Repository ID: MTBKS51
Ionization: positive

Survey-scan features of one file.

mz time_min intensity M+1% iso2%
463.386 15.18 6.0e1 - -
425.366 15.18 5.5e1 - -
110.018 15.18 5.3e1 - -
780.497 15.19 1.5e2 55 22
596.584 15.19 7.2e1 - -
512.391 15.19 6.7e1 - -
636.617 15.19 6.6e1 - -
410.345 15.20 1.1e2 - -
481.436 15.20 1.1e2 - -
493.443 15.20 9.8e1 - -
465.395 15.20 8.6e1 - -
422.360 15.20 7.1e1 - -
630.578 15.20 6.6e1 - -
557.456 15.20 5.8e1 - -
656.577 15.20 5.4e1 - -
504.439 15.20 1.6e2 - -
584.447 15.20 1.5e2 - -
450.388 15.20 8.3e1 - -
313.262 15.20 7.5e1 - -
553.528 15.20 6.5e1 - -
581.563 15.20 6.0e1 - -
747.511 15.20 5.8e1 - -
111.278 15.20 5.8e1 - -
286.908 15.20 4.8e1 - -
523.490 15.21 1.1e2 - -
585.474 15.21 7.3e1 - -
451.381 15.21 5.7e1 - -
616.437 15.21 5.0e1 - -
381.198 15.21 4.9e1 - -
473.349 15.21 4.8e1 - -
494.803 15.21 4.6e1 - -
614.485 15.22 1.4e2 - -
476.405 15.22 1.0e2 - -
554.544 15.22 9.2e1 - -
632.589 15.22 8.2e1 - -
462.392 15.22 7.9e1 - -
474.393 15.22 7.0e1 - -
422.365 15.22 6.9e1 - -
760.545 15.22 5.2e1 - -
434.357 15.22 5.1e1 - -
437.372 15.22 4.8e1 - -
824.522 15.23 1.2e2 - -
521.473 15.23 1.2e2 - -
467.424 15.23 8.8e1 - -
469.438 15.23 8.7e1 - -
514.435 15.23 7.7e1 - -
401.280 15.23 6.5e1 - -
471.459 15.23 5.3e1 - -
435.357 15.23 4.9e1 - -
454.419 15.24 1.4e2 - -
383.204 15.24 6.7e1 - -
596.493 15.24 5.6e1 - -
671.271 15.25 9.4e1 - -
605.558 15.25 7.7e1 - -
442.430 15.25 6.6e1 - -
557.463 15.25 5.3e1 - -
829.483 15.25 5.1e1 - -
555.429 15.25 4.9e1 - -
690.662 15.25 4.6e1 - -
542.434 15.25 1.3e2 - -
658.488 15.25 1.2e2 - -
634.606 15.25 9.7e1 - -
512.400 15.25 9.1e1 - -
598.497 15.25 8.1e1 - -
648.609 15.25 7.8e1 - -
603.548 15.25 7.3e1 - -
531.453 15.25 6.3e1 - -
485.380 15.25 6.3e1 - -
245.879 15.25 5.8e1 - -
308.285 15.25 5.5e1 - -
500.404 15.25 5.2e1 - -
515.423 15.25 5.0e1 - -
664.647 15.25 5.0e1 - -
581.405 15.26 1.1e2 - -
535.492 15.26 1.1e2 - -
357.282 15.26 9.1e1 - -
592.251 15.26 8.1e1 - -
650.621 15.26 7.9e1 - -
559.482 15.26 7.6e1 - -
265.249 15.26 7.2e1 - -
477.402 15.26 6.3e1 - -
825.523 15.26 6.1e1 - -
802.451 15.26 5.9e1 - -
624.621 15.26 5.8e1 - -
499.386 15.26 5.1e1 - -
143.961 15.27 1.6e2 - -
140.996 15.27 1.4e2 - -
594.573 15.27 1.3e2 62 -
422.357 15.27 7.5e1 - -
601.453 15.27 5.7e1 - -
641.265 15.27 5.5e1 - -
588.526 15.28 1.2e2 - -
608.588 15.28 9.9e1 - -
335.272 15.28 8.2e1 - -
660.620 15.28 6.4e1 - -
968.568 15.28 5.0e1 - -
623.267 15.28 4.9e1 - -
570.459 15.29 1.6e2 - -
783.433 15.29 1.4e2 - -
584.485 15.29 1.3e2 - -
112.518 15.29 1.2e2 - -
456.440 15.29 1.1e2 - -
630.564 15.29 9.1e1 - -
553.536 15.29 8.0e1 - -
543.449 15.29 6.9e1 - -
587.511 15.29 5.8e1 - -
473.353 15.29 5.0e1 - -
684.590 15.29 5.0e1 - -
186.979 15.30 1.5e2 - -
801.447 15.30 9.1e1 - -
591.539 15.30 8.2e1 - -
423.342 15.30 8.1e1 - -
646.603 15.30 7.5e1 - -
372.096 15.30 5.0e1 - -
783.442 15.31 1.4e2 - -
470.456 15.31 1.4e2 - -
599.421 15.31 1.1e2 - -
582.578 15.31 8.0e1 - -
477.409 15.31 7.0e1 - -
101.508 15.31 5.9e1 - -
635.605 15.31 5.7e1 - -
243.882 15.31 1.5e2 - -
602.539 15.31 1.0e2 - -
762.465 15.31 9.4e1 51 -
371.094 15.31 9.3e1 - -
539.523 15.31 8.1e1 - -
408.353 15.31 5.9e1 - -
623.599 15.31 5.2e1 - -
101.010 15.31 5.2e1 - -
182.963 15.32 1.5e2 - -
490.419 15.32 1.2e2 - -
144.984 15.32 1.1e2 - -
612.523 15.32 7.3e1 - -
411.349 15.32 5.7e1 - -
541.542 15.32 4.7e1 - -
528.417 15.33 1.6e2 - -
594.565 15.33 1.3e2 - -
596.590 15.33 8.2e1 - -
485.368 15.33 6.5e1 - -
541.437 15.33 5.6e1 - -
556.447 15.34 1.4e2 - -
115.966 15.34 8.6e1 - -
784.441 15.34 8.0e1 - -
442.423 15.34 6.7e1 - -
582.413 15.34 6.0e1 - -
661.618 15.34 5.6e1 - -
674.631 15.34 5.6e1 - -
146.982 15.34 5.1e1 - -
780.490 15.35 7.2e1 52 -
672.613 15.35 5.8e1 - -
379.290 15.35 5.8e1 - -
747.541 15.35 5.6e1 - -
426.396 15.35 5.6e1 - -
554.160 15.35 5.5e1 - -
149.022 15.35 5.1e1 - -
336.295 15.35 5.1e1 - -
495.458 15.36 1.4e2 - -
604.554 15.36 1.3e2 57 -
608.578 15.36 1.2e2 - -
476.412 15.36 9.9e1 - -
424.360 15.36 9.8e1 - -
579.543 15.36 9.6e1 - -
436.374 15.36 8.3e1 - -
631.572 15.36 5.8e1 - -
617.557 15.36 5.3e1 - -
453.772 15.36 5.3e1 - -
447.353 15.36 4.9e1 - -
469.273 15.36 4.7e1 - -
428.403 15.36 4.7e1 - -
497.472 15.36 1.3e2 - -
526.413 15.36 1.2e2 - -
582.568 15.36 1.2e2 - -
583.432 15.36 1.0e2 - -
561.497 15.36 9.6e1 - -
467.415 15.36 9.3e1 - -
451.387 15.36 7.8e1 - -
607.567 15.36 7.6e1 - -
635.596 15.36 7.0e1 - -
463.388 15.36 6.8e1 - -
339.276 15.36 6.6e1 - -
459.341 15.36 5.6e1 - -
394.335 15.36 5.3e1 - -
500.497 15.36 5.3e1 - -
437.374 15.36 5.3e1 - -
644.473 15.36 4.8e1 - -
530.453 15.37 1.4e2 - -
223.986 15.37 1.3e2 - -
516.434 15.37 1.2e2 - -
618.569 15.37 1.1e2 - -
454.362 15.37 8.9e1 - -
453.401 15.37 8.3e1 - -
380.327 15.37 7.9e1 - -
595.569 15.37 7.8e1 - -
408.350 15.37 6.5e1 - -
286.902 15.37 5.7e1 - -
660.477 15.37 5.3e1 - -
513.398 15.37 5.1e1 - -
614.470 15.38 1.3e2 - -
438.382 15.38 1.2e2 - -
815.462 15.38 1.1e2 - -
